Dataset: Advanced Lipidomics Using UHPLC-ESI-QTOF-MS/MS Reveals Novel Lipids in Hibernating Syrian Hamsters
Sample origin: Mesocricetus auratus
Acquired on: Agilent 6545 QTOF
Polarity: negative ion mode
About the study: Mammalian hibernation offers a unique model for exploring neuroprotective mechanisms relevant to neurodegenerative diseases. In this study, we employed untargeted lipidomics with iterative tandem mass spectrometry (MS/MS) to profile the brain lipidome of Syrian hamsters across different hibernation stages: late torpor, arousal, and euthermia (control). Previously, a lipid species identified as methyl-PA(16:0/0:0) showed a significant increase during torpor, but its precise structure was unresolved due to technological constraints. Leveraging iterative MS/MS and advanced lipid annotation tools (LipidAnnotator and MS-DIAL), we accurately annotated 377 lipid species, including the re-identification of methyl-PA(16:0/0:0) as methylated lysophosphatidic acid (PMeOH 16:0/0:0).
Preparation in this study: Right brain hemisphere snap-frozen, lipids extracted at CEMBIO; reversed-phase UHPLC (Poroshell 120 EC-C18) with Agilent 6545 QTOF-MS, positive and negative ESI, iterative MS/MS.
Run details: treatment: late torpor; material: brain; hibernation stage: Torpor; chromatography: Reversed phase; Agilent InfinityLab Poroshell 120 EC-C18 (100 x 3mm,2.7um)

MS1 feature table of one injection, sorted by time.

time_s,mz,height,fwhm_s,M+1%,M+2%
701,702.602,3.5e3,6,-,-
701,470.301,2.4e3,29,-,-
701,879.652,2.3e3,4,-,-
701,1072.653,1.6e3,2,-,-
701,764.558,1.2e3,2,-,-
701,883.615,1.2e3,3,-,-
701,398.334,1.0e3,9,-,-
701,703.573,4.2e3,10,-,-
701,901.662,3.5e3,5,66,32
701,708.613,2.7e3,4,61,-
701,946.576,1.9e3,17,-,-
701,905.660,1.3e3,2,-,-
702,670.597,6.8e3,5,52,-
702,677.538,4.6e3,5,-,-
702,395.313,3.8e3,15,-,-
702,639.520,3.0e3,4,41,-
702,673.571,2.3e3,5,49,-
702,983.664,1.6e3,5,67,-
702,878.648,1.5e3,4,-,-
702,180.974,1.5e3,15,-,-
702,383.351,1.3e3,19,-,-
702,876.569,1.2e3,8,-,-
702,738.621,1.2e3,4,-,-
702,1028.578,1.1e3,7,-,-
702,699.588,3.2e3,5,41,-
702,856.655,2.6e3,7,-,-
702,966.684,2.3e3,4,63,-
702,839.560,2.2e3,21,-,-
702,724.577,2.1e3,7,51,-
702,487.254,1.9e3,14,-,-
702,945.687,1.5e3,4,73,-
702,555.348,1.2e3,8,-,-
702,928.676,1.1e3,2,-,-
702,213.185,1.0e3,9,-,-
703,887.657,7.4e3,4,54,-
703,578.550,7.4e3,3,44,-
703,884.683,6.9e3,3,53,-
703,863.683,5.4e3,4,48,-
703,387.025,4.8e3,12,-,-
703,827.623,3.9e3,5,52,-
703,888.586,3.3e3,4,61,44
703,347.010,2.8e3,10,-,-
703,158.974,2.2e3,14,-,-
703,919.626,2.2e3,4,-,-
703,369.300,2.0e3,27,-,-
703,519.277,1.9e3,24,-,-
703,593.019,1.9e3,9,-,-
703,862.821,1.9e3,3,73,-
703,938.655,1.8e3,5,-,-
703,738.533,1.7e3,3,64,-
703,705.575,1.6e3,6,-,-
703,830.598,1.6e3,4,60,-
703,646.552,1.5e3,2,-,-
703,429.014,1.3e3,10,-,-
703,456.280,1.3e3,8,-,-
703,836.564,1.3e3,4,-,-
703,394.316,1.2e3,14,-,-
703,675.021,1.2e3,6,-,-
703,442.264,1.1e3,8,-,-
703,663.521,1.1e3,11,-,-
703,518.383,1.1e3,3,-,-
703,947.579,1.1e3,19,-,-
703,393.317,1.0e3,25,-,-
703,1034.825,9.9e2,2,-,-
703,916.619,4.4e3,4,68,27
703,397.331,3.1e3,19,-,-
703,889.695,3.0e3,3,61,-
703,689.540,2.6e3,3,52,-
703,482.298,2.3e3,10,-,-
703,519.349,2.3e3,21,45,-
703,865.576,2.2e3,19,-,-
703,655.562,2.1e3,5,55,-
703,499.274,2.1e3,25,-,-
703,501.270,1.7e3,14,-,-
703,710.502,1.5e3,3,-,-
703,396.315,1.2e3,14,-,-
703,1006.677,1.2e3,3,-,-
703,1040.906,1.1e3,2,-,-
703,971.706,9.7e2,2,-,-
704,782.650,6.0e3,3,46,-
704,924.671,3.4e3,3,53,-
704,934.664,3.4e3,7,72,-
704,411.347,2.5e3,24,-,-
704,582.369,2.3e3,5,42,-
704,854.629,2.2e3,4,49,-
704,691.553,2.2e3,13,-,-
704,483.303,1.5e3,14,-,-
704,1002.646,1.5e3,3,-,-
704,132.922,1.4e3,15,-,-
704,457.275,1.4e3,11,-,-
704,706.567,1.3e3,6,-,-
704,839.638,1.3e3,4,-,-
704,676.546,1.2e3,9,-,-
704,130.943,1.1e3,3,-,-
704,183.004,9.8e2,5,-,-
704,974.655,6.9e3,3,54,23
704,918.669,5.7e3,3,52,-
704,470.278,5.4e3,13,35,-
704,668.582,5.1e3,3,46,-
704,880.645,4.7e3,4,59,-
704,365.266,3.6e3,19,-,-
704,723.577,3.1e3,32,-,-
704,441.261,2.9e3,16,-,-
704,447.269,1.5e3,13,-,-
704,628.540,1.3e3,5,-,-
704,407.186,1.1e3,10,-,-
704,341.268,1.1e3,28,-,-
704,566.549,1.0e3,2,-,-
705,608.561,7.0e3,3,38,18
705,671.556,5.4e3,4,47,-
705,683.524,5.4e3,4,49,-
705,521.273,3.9e3,17,-,-
705,644.539,3.0e3,3,-,-
705,722.555,1.8e3,2,-,-
705,665.535,1.7e3,6,-,-
705,939.675,1.4e3,3,-,-
705,600.346,1.3e3,32,-,-
705,116.972,1.3e3,6,-,-
705,309.172,1.3e3,22,-,-
705,299.258,1.3e3,29,-,-
705,633.364,1.2e3,8,-,-
705,157.122,1.1e3,11,-,-
705,102.974,1.1e3,46,-,-
705,634.577,4.7e3,4,51,-
705,694.598,4.6e3,3,44,-
705,871.576,3.2e3,3,53,-
705,469.027,2.9e3,11,-,-
705,670.554,2.8e3,3,-,-
705,443.258,2.7e3,12,-,-
705,511.016,2.7e3,10,-,-
705,796.577,2.3e3,14,58,53
705,601.342,1.9e3,18,-,-
705,757.583,1.6e3,3,-,-
705,214.058,1.1e3,7,-,-
705,916.566,1.1e3,2,-,-
705,707.578,1.0e3,3,-,-
705,983.993,9.6e2,4,-,-
706,697.572,3.4e3,6,52,-
706,834.562,2.3e3,3,61,-
706,899.605,1.6e3,3,54,-
706,768.634,1.3e3,3,-,-
706,794.649,6.7e3,3,50,-
706,828.655,5.1e3,3,49,-
706,804.605,4.9e3,3,43,24
706,936.674,3.3e3,3,62,-
706,836.535,1.6e3,2,63,-
706,926.622,1.5e3,2,-,-
706,522.276,1.4e3,15,-,-
706,748.570,1.3e3,4,-,-
706,1018.677,1.1e3,2,-,-
706,869.614,1.1e3,2,-,-
706,240.968,9.9e2,3,-,-
707,904.653,7.7e3,2,56,-
707,1024.583,4.6e3,3,58,-
707,887.697,3.9e3,3,40,-
707,709.546,3.7e3,3,43,-
707,897.591,3.0e3,4,54,-
707,1106.586,2.5e3,3,55,-
707,116.928,2.4e3,16,-,-
707,678.602,2.1e3,5,59,-
707,650.302,1.7e3,4,-,-
707,279.232,1.7e3,43,-,-
707,1188.589,1.3e3,2,-,-
707,732.304,1.1e3,3,-,-
707,568.298,1.1e3,3,-,-
707,311.294,6.9e3,35,25,-
707,802.574,3.1e3,3,61,-
707,223.020,2.4e3,11,-,-
707,565.439,1.7e3,3,-,-
707,102.931,1.2e3,6,-,-
708,305.022,3.6e3,10,-,-
708,325.310,2.4e3,32,-,-
708,640.544,2.0e3,2,-,-
708,783.598,1.7e3,3,-,-
708,1024.643,1.4e3,3,-,-
708,829.585,1.4e3,9,-,-
708,867.557,1.0e3,2,-,-
708,667.562,5.4e3,3,48,-
708,970.718,5.0e3,3,64,21
708,425.362,3.9e3,33,34,-
708,455.277,3.2e3,12,-,-
708,784.546,3.1e3,3,50,-
708,942.637,2.6e3,7,-,-
708,808.663,2.4e3,3,50,-
708,944.698,1.3e3,5,-,-
708,868.607,1.3e3,8,-,-
708,411.383,1.0e3,8,-,-
709,848.637,7.7e3,2,-,-
709,213.058,5.7e3,22,-,-
709,339.325,5.3e3,32,35,-
709,453.393,3.2e3,34,37,-
709,922.661,2.9e3,3,60,-
709,599.344,2.7e3,33,-,-
709,900.640,2.6e3,2,-,-
709,699.478,2.3e3,23,59,-
709,693.576,1.7e3,2,-,-
709,403.263,1.2e3,28,-,-
709,974.568,7.7e3,2,48,-
709,875.656,7.4e3,2,49,-
709,869.636,6.3e3,3,-,-
709,928.669,4.2e3,3,47,-
709,1056.571,3.3e3,2,-,-
709,813.536,2.9e3,2,-,-
709,856.642,2.9e3,2,-,-
709,439.378,2.9e3,32,44,-
709,758.571,2.5e3,3,-,-
709,292.202,1.2e3,27,-,-
709,784.587,1.2e3,2,-,-
710,660.591,3.1e3,2,45,-
710,806.627,3.1e3,6,67,-
710,659.524,2.9e3,4,44,-
710,720.612,2.3e3,3,58,-
710,642.582,1.6e3,2,-,-
710,789.614,1.6e3,3,-,-
710,653.498,1.4e3,14,-,-
710,139.022,1.3e3,30,-,-
710,682.533,1.1e3,5,-,-
710,838.626,4.0e3,5,23,-
710,944.592,2.2e3,10,-,-
710,878.579,2.0e3,7,-,-
710,1636.229,1.7e3,3,95,-
711,924.691,7.0e3,4,53,27
711,870.664,5.0e3,2,-,-
711,898.675,3.8e3,4,53,-
711,916.667,2.6e3,3,-,-
711,952.722,1.7e3,3,64,-
711,905.593,1.7e3,4,-,-
711,1122.820,1.6e3,3,79,-
711,923.690,1.6e3,2,-,-
711,921.649,1.5e3,3,-,-
711,797.577,1.2e3,5,-,-
711,910.679,7.9e3,4,52,-
711,930.596,7.7e3,4,66,26
711,1102.852,6.8e3,3,67,57
711,1080.901,6.6e3,4,69,-
711,1082.915,6.5e3,3,63,20
711,1150.852,6.2e3,3,76,36
711,1116.867,6.1e3,3,67,46
711,1136.837,6.0e3,3,81,71
711,1646.295,5.2e3,3,104,58
711,882.668,4.6e3,3,-,-
711,1164.868,4.6e3,3,76,35
711,1672.311,4.5e3,3,103,65
711,1130.883,4.4e3,3,77,31
711,1124.835,4.3e3,3,65,24
711,934.664,4.2e3,3,56,-
711,1076.836,3.7e3,4,63,27
711,1054.886,3.3e3,3,72,-
711,1110.821,3.3e3,3,74,33
711,1090.849,3.1e3,3,69,35
711,930.685,2.4e3,5,56,-
711,982.656,2.3e3,4,53,-
711,1144.898,1.7e3,3,79,-
711,866.617,1.5e3,3,70,-
711,1620.280,1.5e3,2,92,72
712,956.702,3.1e3,4,65,35
712,914.686,2.1e3,2,50,-
712,815.624,1.7e3,2,-,-
712,840.647,1.5e3,2,-,-
712,1604.240,1.2e3,2,77,-
712,685.540,7.5e3,3,42,-
712,610.576,4.2e3,4,41,-
712,662.608,3.4e3,3,41,-
712,640.585,3.3e3,4,41,-
712,904.588,3.3e3,4,-,-
712,905.638,2.9e3,3,-,-
712,917.673,1.4e3,3,-,-
713,822.602,4.7e3,3,53,-
713,879.621,4.3e3,2,-,-
713,523.330,4.1e3,17,-,-
713,962.651,3.9e3,5,57,-
713,389.290,3.2e3,4,-,-
713,778.612,2.8e3,4,-,-
713,867.667,1.6e3,8,-,-
713,805.638,1.6e3,3,-,-
713,468.412,1.0e3,20,-,-
713,291.199,7.1e3,300,-,-
713,1022.672,6.9e3,5,58,24
713,1070.670,6.7e3,3,59,22
713,918.670,6.3e3,3,52,25
713,415.306,3.6e3,4,-,-
713,830.671,3.6e3,3,60,-
713,757.587,3.1e3,6,-,-
713,713.604,2.9e3,3,55,-
713,943.641,2.1e3,14,82,-
713,915.650,1.9e3,5,-,-
713,1130.689,1.3e3,2,-,-
713,110.991,1.1e3,3,-,-
713,171.065,1.1e3,3,-,-
714,211.061,5.9e3,52,-,-
714,118.923,5.4e3,3,-,-
714,918.581,4.6e3,6,57,21
714,830.590,4.3e3,17,46,-
714,1044.653,3.5e3,3,52,-
714,856.605,2.8e3,17,58,-
714,1152.673,2.2e3,2,-,-
714,691.553,2.0e3,2,-,-
714,796.665,1.6e3,2,-,-
714,1000.584,1.4e3,2,-,-
714,199.169,1.1e3,28,-,-
714,306.217,9.7e2,29,-,-
714,850.675,8.1e3,3,52,-
714,856.686,5.3e3,3,64,-
714,752.549,5.3e3,3,61,-
714,724.518,4.4e3,3,57,-
714,675.541,2.8e3,13,57,-
714,285.221,2.7e3,3,-,-
714,303.231,2.4e3,3,-,-
714,918.757,2.3e3,2,76,-
714,904.742,2.3e3,2,-,-
714,932.773,2.2e3,2,-,-
714,740.639,2.0e3,4,-,-
714,674.491,1.9e3,2,-,-
714,524.332,1.9e3,16,-,-
714,843.598,1.9e3,10,-,-
714,130.943,1.8e3,2,-,-
714,519.369,1.8e3,21,-,-
714,670.597,1.7e3,3,-,-
714,689.544,1.5e3,2,-,-
714,852.572,1.5e3,4,-,-
714,470.278,1.4e3,4,-,-
714,743.613,1.4e3,3,-,-
714,692.600,1.2e3,2,-,-
714,501.270,1.1e3,4,-,-
714,864.575,1.1e3,4,-,-
715,676.598,6.7e3,3,51,-
715,638.572,5.2e3,3,59,-
715,898.789,2.1e3,2,-,-
715,696.614,1.9e3,4,59,-
715,899.779,1.7e3,3,-,-
715,724.601,1.6e3,3,-,-
715,817.578,1.6e3,7,-,-
715,972.731,1.3e3,3,-,-
715,684.576,1.1e3,3,-,-
715,455.277,1.1e3,4,-,-
715,732.575,6.5e3,4,47,-
715,636.592,5.5e3,4,48,-
715,1054.674,4.9e3,3,64,-
715,1100.872,2.5e3,3,66,-
715,874.821,2.1e3,4,66,-
715,1564.247,2.0e3,2,109,-
715,902.852,1.7e3,4,68,-
715,809.583,1.5e3,18,-,-
715,611.364,1.2e3,8,-,-
715,433.317,1.1e3,3,-,-
716,1092.936,7.1e3,3,62,-
716,892.691,5.4e3,5,66,60
716,972.671,4.3e3,3,65,-
716,1134.856,2.5e3,3,71,-
716,648.593,2.2e3,5,66,-
716,708.613,2.1e3,2,-,-
716,1006.678,1.8e3,2,-,-
716,593.408,1.7e3,18,54,-
716,929.650,1.6e3,2,-,-
716,1148.873,1.5e3,2,86,-
716,1136.677,1.5e3,2,-,-
716,877.696,1.3e3,3,-,-
716,912.672,1.3e3,2,-,-
716,212.063,1.1e3,11,-,-
716,533.386,1.0e3,4,-,-
716,940.619,8.1e3,3,63,-
716,822.643,5.5e3,4,54,-
716,419.300,4.6e3,29,31,-
716,1064.906,4.3e3,3,86,46
716,896.645,4.3e3,3,52,-
716,927.674,3.5e3,3,-,-
716,769.621,2.8e3,3,-,-
716,1117.698,2.7e3,3,61,-
716,1086.857,2.6e3,3,83,-
716,983.018,2.5e3,8,-,-
716,888.592,2.2e3,3,54,107
716,1120.841,1.8e3,3,79,-
716,1114.695,1.8e3,2,-,-
716,1114.889,1.6e3,2,73,-
716,650.572,1.4e3,2,-,-
717,482.322,3.9e3,31,-,-
717,930.641,3.3e3,6,58,-
717,796.629,2.7e3,3,56,-
717,829.582,1.0e3,2,-,-
717,695.629,3.6e3,3,-,-
717,553.498,2.3e3,3,-,-
717,710.566,1.2e3,20,-,-
717,583.389,1.2e3,12,-,-
717,971.663,1.1e3,2,-,-
718,1050.703,4.9e3,4,51,-
718,854.589,3.4e3,5,63,-
718,1610.333,3.3e3,2,98,-
718,1110.946,2.7e3,3,63,-
718,990.682,2.6e3,4,63,-
718,1082.916,2.4e3,2,69,-
718,958.716,1.7e3,3,-,-
718,1556.242,1.3e3,2,98,-
718,1636.344,1.3e3,3,-,-
718,946.659,1.2e3,4,-,-
718,644.597,8.1e3,3,46,16
718,758.590,7.7e3,4,52,-
718,1602.329,7.0e3,2,104,62
718,1084.931,6.3e3,3,70,25
718,964.667,6.2e3,3,54,-
718,1046.670,5.0e3,4,60,-
